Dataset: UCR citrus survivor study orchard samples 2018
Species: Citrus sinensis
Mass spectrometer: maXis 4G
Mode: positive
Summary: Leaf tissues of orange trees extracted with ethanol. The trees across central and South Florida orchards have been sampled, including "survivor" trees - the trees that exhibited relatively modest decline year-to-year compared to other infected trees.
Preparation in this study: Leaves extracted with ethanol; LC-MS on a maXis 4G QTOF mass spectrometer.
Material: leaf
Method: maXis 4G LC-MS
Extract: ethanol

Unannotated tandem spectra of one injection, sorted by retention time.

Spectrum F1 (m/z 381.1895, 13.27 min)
381.188, 100; 379.208, 22; 321.166, 20; 379.180, 19; 249.109, 17;
283.112, 16; 345.222, 15; 197.071, 15; 207.102, 15; 309.128, 14;
206.033, 14; 208.141, 14; 191.069, 13; 195.100, 13; 265.109, 12;
137.058, 12; 341.371, 12; 111.046, 11; 237.109, 11; 243.087, 11;
179.143, 11; 236.102, 11; 123.055, 11; 163.073, 11; 291.151, 11;
195.035, 10; 197.103, 10; 247.161, 10

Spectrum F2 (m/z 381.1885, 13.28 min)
381.186, 100; 123.043, 27; 379.214, 20; 164.077, 18; 209.077, 16;
379.162, 14; 321.168, 14; 237.108, 14; 191.073, 13; 137.058, 12;
281.131, 11; 121.062, 10; 181.083, 10; 319.191, 10; 195.101, 9;
171.138, 8; 196.069, 8; 193.087, 8; 217.184, 7; 118.033, 7;
289.214, 7; 125.025, 7; 261.095, 7; 243.082, 7; 169.048, 6;
196.114, 6; 205.089, 6; 241.068, 6

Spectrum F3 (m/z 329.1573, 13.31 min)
329.155, 100; 327.150, 25; 255.115, 22; 181.081, 20; 95.046, 16;
197.075, 14; 167.107, 12; 209.082, 11; 195.117, 11; 123.039, 10;
233.908, 10; 269.176, 10; 227.886, 9; 269.137, 9; 97.094, 9;
213.115, 9; 239.094, 9; 253.177, 9; 310.160, 9; 263.898, 9;
169.088, 8; 203.180, 8; 249.147, 8; 137.058, 7; 246.998, 7;
96.862, 7; 310.322, 7; 183.057, 7

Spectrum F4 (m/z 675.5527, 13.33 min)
675.548, 100; 419.312, 31; 264.269, 17; 262.256, 14; 280.266, 9;
660.666, 9; 673.594, 8; 109.102, 7; 420.322, 7; 329.155, 6;
137.057, 6; 282.273, 6; 673.309, 6; 322.247, 6; 376.388, 5;
658.654, 5; 673.466, 5; 181.083, 4; 673.537, 4; 265.272, 4;
296.295, 4; 479.342, 4; 266.284, 4; 369.248, 4; 673.668, 4;
223.090, 4; 432.315, 4; 466.801, 4

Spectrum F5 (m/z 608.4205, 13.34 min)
608.420, 100; 181.084, 10; 605.329, 8; 606.696, 7; 563.317, 7;
533.250, 7; 434.220, 7; 447.218, 7; 189.168, 6; 301.078, 6;
264.160, 6; 535.256, 6; 195.102, 6; 381.194, 6; 588.597, 6;
606.313, 6; 461.199, 5; 505.227, 5; 181.208, 5; 352.138, 5;
547.273, 5; 365.227, 5; 303.088, 5; 310.309, 5; 489.295, 5;
417.195, 4; 534.261, 4; 589.507, 4

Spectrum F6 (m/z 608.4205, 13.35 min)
608.422, 100; 448.231, 10; 311.147, 8; 605.280, 8; 563.303, 8;
605.443, 7; 307.144, 7; 445.208, 7; 137.056, 6; 432.193, 6;
301.076, 6; 537.294, 6; 563.546, 6; 309.167, 6; 310.315, 6;
382.402, 6; 461.210, 6; 606.419, 6; 179.115, 6; 278.702, 6;
417.147, 6; 606.690, 5; 606.497, 5; 277.143, 5; 325.168, 5;
122.104, 5; 83.086, 5; 321.135, 5

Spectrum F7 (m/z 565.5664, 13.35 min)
282.278, 100; 310.315, 70; 565.572, 69; 281.293, 30; 283.287, 20;
223.096, 16; 283.260, 15; 563.307, 14; 311.147, 13; 313.070, 12;
311.314, 11; 563.388, 11; 433.121, 11; 319.240, 10; 319.188, 9;
312.327, 9; 299.306, 9; 301.164, 7; 433.247, 7; 79.056, 7;
214.114, 7; 249.143, 7; 493.261, 7; 427.759, 7; 405.210, 7;
193.085, 6; 264.278, 6; 137.060, 6

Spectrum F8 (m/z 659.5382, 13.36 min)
659.536, 100; 657.323, 8; 656.600, 6; 657.632, 6; 341.155, 6;
495.278, 6; 657.533, 6; 443.221, 4; 80.947, 4; 445.222, 4;
643.499, 4; 189.164, 3; 264.273, 3; 115.054, 3; 351.211, 3;
283.114, 3; 656.518, 3; 123.043, 3; 162.115, 3; 177.168, 3;
269.270, 3; 643.574, 3; 646.640, 3; 656.281, 3; 81.067, 3;
369.385, 3; 175.147, 3; 291.195, 3

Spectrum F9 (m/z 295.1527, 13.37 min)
295.152, 100; 237.112, 71; 123.040, 41; 195.098, 35; 235.136, 22;
293.172, 18; 293.134, 18; 81.073, 15; 238.120, 15; 225.043, 15;
210.242, 13; 97.064, 12; 153.053, 11; 138.129, 10; 233.150, 10;
101.059, 10; 165.872, 10; 177.094, 9; 209.118, 9; 164.078, 8;
275.163, 8; 137.096, 8; 139.037, 8; 124.943, 7; 125.026, 7;
158.961, 7; 257.263, 7; 237.007, 7

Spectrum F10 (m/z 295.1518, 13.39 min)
295.153, 100; 293.174, 48; 237.111, 44; 293.131, 31; 195.098, 16;
178.096, 13; 179.111, 13; 137.130, 12; 181.085, 11; 177.088, 11;
247.025, 10; 235.113, 9; 254.038, 9; 81.069, 8; 123.039, 8;
177.125, 8; 163.068, 8; 279.218, 8; 209.108, 8; 119.088, 7;
163.105, 7; 205.086, 7; 236.137, 7; 208.038, 7; 266.998, 7;
227.081, 7; 249.116, 7; 228.752, 6

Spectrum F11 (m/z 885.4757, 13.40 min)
885.476, 100; 607.253, 27; 605.236, 13; 288.995, 11; 329.025, 10;
882.836, 9; 608.257, 6; 270.981, 6; 881.440, 6; 227.091, 5;
286.980, 5; 616.494, 5; 499.252, 5; 612.597, 5; 178.095, 5;
295.162, 4; 323.053, 4; 441.220, 4; 883.761, 4; 291.229, 4;
151.000, 4; 205.087, 4; 868.845, 4; 554.877, 4; 840.445, 4;
151.042, 4; 212.099, 4; 254.125, 4

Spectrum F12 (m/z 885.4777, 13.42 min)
885.480, 100; 607.251, 22; 329.028, 16; 605.233, 16; 606.238, 16;
270.985, 13; 883.451, 7; 882.817, 7; 123.042, 6; 869.847, 6;
391.215, 5; 236.239, 5; 883.789, 5; 198.960, 5; 367.199, 5;
297.151, 5; 868.873, 4; 883.169, 4; 507.257, 4; 608.266, 4;
397.269, 4; 881.509, 4; 883.536, 4; 221.147, 4; 239.246, 4;
319.120, 4; 455.237, 4; 565.515, 4
